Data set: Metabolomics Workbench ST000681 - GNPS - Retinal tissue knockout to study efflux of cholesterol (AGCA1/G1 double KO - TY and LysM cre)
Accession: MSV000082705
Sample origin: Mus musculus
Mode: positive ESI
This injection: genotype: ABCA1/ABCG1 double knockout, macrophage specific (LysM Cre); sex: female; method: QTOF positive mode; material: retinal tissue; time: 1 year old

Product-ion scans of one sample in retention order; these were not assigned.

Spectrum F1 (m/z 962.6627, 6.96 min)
m/e = 184.074; 413.303; 649.514; 744.588; 776.595; 790.532; 802.605; 888.511; 888.646; 962.663
I(rel) = 13; 1; 2; 20; 1; 11; 10; 1; 15; 100

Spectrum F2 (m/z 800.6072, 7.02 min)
m/e = 184.074; 629.546; 741.483; 762.601; 770.601; 800.604
I(rel) = 26; 43; 9; 8; 100; 94

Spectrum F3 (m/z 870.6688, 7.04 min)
m/e = 184.074; 760.582; 812.613; 816.646
I(rel) = 16; 47; 100; 90

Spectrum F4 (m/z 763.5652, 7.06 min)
m/e = 125.001; 184.073; 184.857; 184.963; 185.075; 525.374; 761.172
I(rel) = 9; 100; 7; 6; 44; 4; 22

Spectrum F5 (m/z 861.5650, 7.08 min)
m/e = 184.073; 631.557; 763.600; 772.589; 838.629; 861.574
I(rel) = 12; 9; 5; 13; 100; 10

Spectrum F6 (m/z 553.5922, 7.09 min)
m/e = 252.269; 253.272; 264.269; 265.272; 282.280; 283.283; 505.517; 517.518; 535.527
I(rel) = 11; 11; 68; 74; 16; 17; 10; 31; 100

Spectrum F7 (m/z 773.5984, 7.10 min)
m/e = 184.074; 632.557; 759.642; 760.615; 762.599
I(rel) = 30; 6; 5; 100; 6

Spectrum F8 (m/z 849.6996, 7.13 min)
m/e = 657.525; 755.495; 762.600; 790.618; 791.622; 798.541
I(rel) = 7; 22; 11; 19; 13; 100

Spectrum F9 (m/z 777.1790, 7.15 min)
m/e = 307.300; 385.274; 386.278; 392.293; 393.297; 508.281; 509.286; 563.540; 635.538; 636.543; 704.558; 759.550
I(rel) = 4; 89; 100; 54; 42; 6; 8; 16; 5; 50; 15; 8

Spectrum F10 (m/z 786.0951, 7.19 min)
m/e = 184.074; 185.078; 337.275; 339.289; 365.305; 390.275; 392.292; 579.533; 587.540; 728.559
I(rel) = 55; 4; 18; 29; 5; 12; 9; 53; 15; 100

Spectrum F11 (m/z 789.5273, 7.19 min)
m/e = 125.001; 184.074; 184.857; 184.963; 185.076; 525.373; 787.103
I(rel) = 8; 100; 6; 5; 35; 5; 21

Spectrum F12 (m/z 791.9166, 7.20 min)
m/e = 184.074; 185.077; 186.078; 789.106; 789.620
I(rel) = 100; 35; 19; 5; 53

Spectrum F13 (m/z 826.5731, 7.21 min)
m/e = 184.074; 679.563; 762.599; 767.495; 791.621; 820.588; 826.573
I(rel) = 9; 79; 43; 8; 100; 78; 68

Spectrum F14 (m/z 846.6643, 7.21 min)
m/e = 184.074; 788.615; 846.670
I(rel) = 12; 100; 26

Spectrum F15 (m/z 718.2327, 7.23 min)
m/e = 147.118; 184.074; 213.166; 215.145; 223.053; 225.068; 241.063; 243.175; 271.206; 279.116; 287.024; 297.127; 305.036; 335.179; 343.087; 361.098; 417.162; 437.132; 493.194; 549.255; 577.519; 605.314
I(rel) = 7; 21; 7; 17; 52; 7; 15; 8; 33; 100; 7; 22; 10; 18; 21; 14; 9; 8; 13; 7; 12; 73

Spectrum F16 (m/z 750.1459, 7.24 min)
m/e = 184.073; 279.113; 361.275; 577.518; 605.315; 607.555; 609.534; 707.492; 718.576
I(rel) = 21; 9; 6; 23; 20; 4; 22; 20; 100

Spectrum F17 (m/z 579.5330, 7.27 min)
m/e = 143.017; 149.026; 301.143; 329.216; 337.208; 347.231; 366.266; 515.413; 532.438; 561.541; 579.534
I(rel) = 29; 6; 16; 31; 3; 4; 9; 66; 17; 5; 100

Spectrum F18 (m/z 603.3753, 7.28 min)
m/e = 301.142; 329.214; 515.413; 532.441; 561.546; 579.532
I(rel) = 13; 13; 42; 7; 9; 100

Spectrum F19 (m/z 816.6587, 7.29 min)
m/e = 184.074; 185.077; 186.079; 814.634
I(rel) = 78; 11; 4; 100

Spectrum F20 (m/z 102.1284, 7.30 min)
m/e = 60.048; 60.084; 102.130
I(rel) = 66; 27; 100

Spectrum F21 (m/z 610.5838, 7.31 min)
m/e = 59.063; 149.022; 279.160; 301.142; 535.335; 574.513; 610.583
I(rel) = 5; 4; 6; 15; 100; 25; 11

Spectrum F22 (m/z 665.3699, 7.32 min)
m/e = 301.143; 535.329; 567.263; 574.510; 605.314; 610.592; 623.327
I(rel) = 13; 100; 6; 27; 8; 16; 20

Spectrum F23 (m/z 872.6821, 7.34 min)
m/e = 184.074; 805.679; 814.628; 872.674
I(rel) = 43; 100; 42; 15

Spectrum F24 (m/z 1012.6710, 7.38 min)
m/e = 184.074; 632.573; 773.614; 829.610; 831.694; 953.604; 1012.678
I(rel) = 12; 4; 6; 7; 99; 10; 100

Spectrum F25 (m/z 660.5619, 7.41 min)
m/e = 264.267; 279.115; 294.230; 311.237; 312.238; 313.274; 314.276; 315.281; 335.175; 385.275; 386.279; 387.278; 548.539; 588.531; 605.315; 605.522; 625.506; 641.504; 643.524; 653.653
I(rel) = 6; 5; 5; 9; 9; 55; 61; 32; 5; 6; 10; 8; 17; 36; 100; 4; 19; 55; 26; 100

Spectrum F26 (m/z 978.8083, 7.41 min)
m/e = 184.074; 313.274; 314.278; 413.267; 588.532; 605.319; 625.505; 641.513; 643.520; 653.659; 660.545; 679.567; 762.593; 820.584; 978.810
I(rel) = 5; 4; 6; 18; 98; 9; 5; 5; 4; 8; 23; 98; 28; 100; 62

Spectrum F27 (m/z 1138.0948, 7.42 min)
m/e = 184.074; 572.558; 990.694; 1138.102
I(rel) = 7; 21; 100; 38

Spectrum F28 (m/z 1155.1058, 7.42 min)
m/e = 572.559; 588.531; 589.534; 990.696; 1138.101
I(rel) = 8; 100; 91; 13; 16

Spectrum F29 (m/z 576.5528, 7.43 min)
m/e = 89.063; 133.087; 149.022; 151.093; 195.123; 206.089; 279.161; 280.171; 281.172; 576.553
I(rel) = 4; 20; 8; 3; 75; 4; 4; 8; 3; 100

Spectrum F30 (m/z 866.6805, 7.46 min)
m/e = 184.074; 588.531; 631.565; 772.619
I(rel) = 20; 16; 27; 100

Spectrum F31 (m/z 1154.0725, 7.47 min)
m/e = 184.073; 588.529; 631.566; 772.621; 866.572; 866.661; 1154.069
I(rel) = 5; 100; 15; 72; 11; 63; 62

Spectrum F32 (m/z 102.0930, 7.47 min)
m/e = 60.048; 60.084; 102.093
I(rel) = 100; 31; 8

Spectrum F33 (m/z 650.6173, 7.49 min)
m/e = 59.064; 639.496; 650.618
I(rel) = 12; 100; 65

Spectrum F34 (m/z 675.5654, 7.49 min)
m/e = 59.064; 574.555; 639.496; 650.621; 675.566
I(rel) = 26; 5; 74; 100; 51

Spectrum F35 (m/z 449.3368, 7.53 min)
m/e = 59.063; 149.024; 167.036; 279.160; 301.143; 391.285; 413.264
I(rel) = 57; 38; 4; 8; 7; 24; 100

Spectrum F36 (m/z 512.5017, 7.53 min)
m/e = 149.022; 256.261; 279.159; 283.265; 301.147; 391.283; 413.267; 449.336; 449.357; 478.391; 478.463; 512.503
I(rel) = 13; 8; 5; 12; 10; 35; 100; 22; 8; 37; 4; 84

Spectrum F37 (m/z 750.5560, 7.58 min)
m/e = 88.114; 660.564; 685.436; 726.540; 748.164; 750.557
I(rel) = 10; 1; 20; 5; 1; 100

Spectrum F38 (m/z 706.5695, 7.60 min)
m/e = 439.203; 495.267; 551.330; 565.554; 607.389; 663.452; 701.411; 701.583; 706.570
I(rel) = 12; 45; 33; 99; 30; 46; 10; 5; 100

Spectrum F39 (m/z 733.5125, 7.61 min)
m/e = 307.301; 339.291; 392.292; 589.550; 592.572; 730.575; 733.506
I(rel) = 4; 78; 33; 20; 11; 100; 7

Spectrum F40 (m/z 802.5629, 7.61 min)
m/e = 164.009; 184.075; 339.291; 392.294; 491.262; 589.556; 592.570; 640.633; 661.549; 730.574; 733.503; 733.584; 759.533; 802.573
I(rel) = 2; 1; 11; 5; 1; 4; 8; 2; 3; 29; 3; 12; 11; 100

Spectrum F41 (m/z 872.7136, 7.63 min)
m/e = 184.074; 309.280; 651.535; 790.628; 792.552; 814.688; 848.637; 866.664; 872.711
I(rel) = 14; 5; 9; 32; 6; 16; 13; 100; 29

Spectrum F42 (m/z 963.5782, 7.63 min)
m/e = 184.075; 301.142; 309.281; 651.533; 685.435; 790.627; 792.554; 814.685; 848.617; 848.680; 866.665; 872.591; 872.711; 963.588
I(rel) = 8; 6; 11; 8; 81; 28; 6; 39; 5; 7; 100; 12; 71; 51

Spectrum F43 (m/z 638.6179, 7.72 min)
m/e = 59.063; 250.254; 264.271; 282.281; 290.256; 301.141; 302.145; 313.275; 314.277; 315.282; 363.289; 364.294; 365.296; 509.185; 544.549; 562.555; 565.246; 580.293; 580.549; 603.526; 621.309; 621.537
I(rel) = 14; 7; 27; 5; 5; 26; 27; 14; 21; 11; 8; 20; 16; 7; 11; 100; 4; 10; 62; 43; 33; 31

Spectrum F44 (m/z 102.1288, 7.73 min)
m/e = 58.068; 60.048; 60.085; 102.129
I(rel) = 3; 61; 24; 100

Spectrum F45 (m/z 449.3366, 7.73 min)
m/e = 59.064; 150.027; 151.029; 301.141; 413.266; 449.339
I(rel) = 73; 6; 8; 8; 100; 27

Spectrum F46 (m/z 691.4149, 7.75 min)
m/e = 264.268; 301.141; 313.273; 363.290; 413.266; 534.529; 552.535; 601.519; 619.526; 626.591; 636.553; 641.507; 644.520; 691.415
I(rel) = 5; 22; 6; 6; 62; 6; 11; 11; 5; 7; 15; 100; 7; 15

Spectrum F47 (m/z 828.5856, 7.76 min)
m/e = 184.073; 627.535; 683.594; 816.649; 824.546; 824.612; 828.583
I(rel) = 5; 5; 13; 100; 6; 20; 61

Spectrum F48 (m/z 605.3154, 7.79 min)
m/e = 149.023; 279.116; 301.142; 335.181; 391.284; 478.394; 579.297; 579.538; 605.314
I(rel) = 9; 7; 100; 6; 16; 10; 10; 16; 60

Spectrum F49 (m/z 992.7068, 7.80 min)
m/e = 184.073; 392.292; 415.319; 579.530; 607.563; 665.583; 748.592; 756.573; 806.629; 992.707
I(rel) = 13; 4; 9; 4; 4; 4; 5; 11; 66; 100

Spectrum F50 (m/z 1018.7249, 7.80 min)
m/e = 125.000; 184.074; 708.496; 806.629; 992.712; 1015.474; 1018.721
I(rel) = 1; 19; 1; 2; 5; 9; 100

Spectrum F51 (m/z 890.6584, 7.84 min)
m/e = 184.073; 185.078; 591.500; 633.581; 774.608; 776.599; 813.678; 835.610; 835.703; 890.661
I(rel) = 33; 5; 11; 28; 19; 6; 60; 70; 100; 24

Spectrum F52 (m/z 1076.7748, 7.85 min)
m/e = 184.074; 857.642; 981.637; 1018.723; 1040.710; 1076.778
I(rel) = 4; 13; 16; 100; 48; 39

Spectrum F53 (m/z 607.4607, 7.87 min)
m/e = 313.275; 551.503; 551.637
I(rel) = 12; 100; 10

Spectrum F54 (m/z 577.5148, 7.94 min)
m/e = 252.267; 264.269; 265.272; 282.281; 283.281; 292.299; 293.304; 339.289; 558.555; 559.566
I(rel) = 9; 100; 24; 14; 4; 20; 5; 4; 8; 10

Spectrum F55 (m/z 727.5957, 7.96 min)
m/e = 59.063; 361.275; 496.268; 552.335; 576.573; 577.519; 608.391; 612.558; 618.515; 618.591; 653.559; 653.636; 664.459; 681.488; 681.688; 727.593
I(rel) = 34; 5; 6; 7; 8; 19; 10; 6; 82; 6; 10; 58; 37; 4; 37; 100

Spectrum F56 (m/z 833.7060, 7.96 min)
m/e = 184.073; 385.275; 386.275; 392.294; 393.295; 577.518; 608.399; 618.517; 636.543; 653.639; 664.457; 681.684; 727.594; 776.555; 777.560; 833.702
I(rel) = 25; 11; 12; 7; 5; 4; 3; 16; 6; 14; 9; 7; 47; 4; 42; 100

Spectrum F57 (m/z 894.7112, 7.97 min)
m/e = 184.073; 385.273; 386.279; 392.295; 616.557; 618.512; 636.549; 653.638; 727.600; 777.557; 833.617; 833.704; 894.703
I(rel) = 16; 11; 11; 6; 39; 4; 5; 5; 14; 43; 33; 100; 39

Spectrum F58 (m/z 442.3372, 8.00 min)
m/e = 301.143; 366.265; 413.267; 425.312
I(rel) = 18; 13; 100; 5

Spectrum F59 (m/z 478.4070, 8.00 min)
m/e = 88.114; 301.142; 366.265; 413.265
I(rel) = 100; 10; 7; 61

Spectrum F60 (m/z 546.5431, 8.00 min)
m/e = 151.096; 301.143; 366.264; 413.266; 425.313; 442.333; 478.388; 478.502
I(rel) = 16; 13; 18; 100; 5; 6; 68; 4

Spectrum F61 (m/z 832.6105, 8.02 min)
m/e = 667.526; 703.596; 776.552
I(rel) = 100; 52; 4

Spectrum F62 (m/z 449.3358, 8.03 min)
m/e = 59.064; 149.024; 167.034; 279.163; 391.281; 449.339
I(rel) = 30; 100; 7; 5; 22; 11

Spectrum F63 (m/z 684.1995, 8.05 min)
m/e = 239.095; 299.064; 341.018; 355.071; 359.027; 429.089; 668.539; 678.650; 684.203
I(rel) = 4; 2; 3; 11; 11; 25; 47; 30; 100
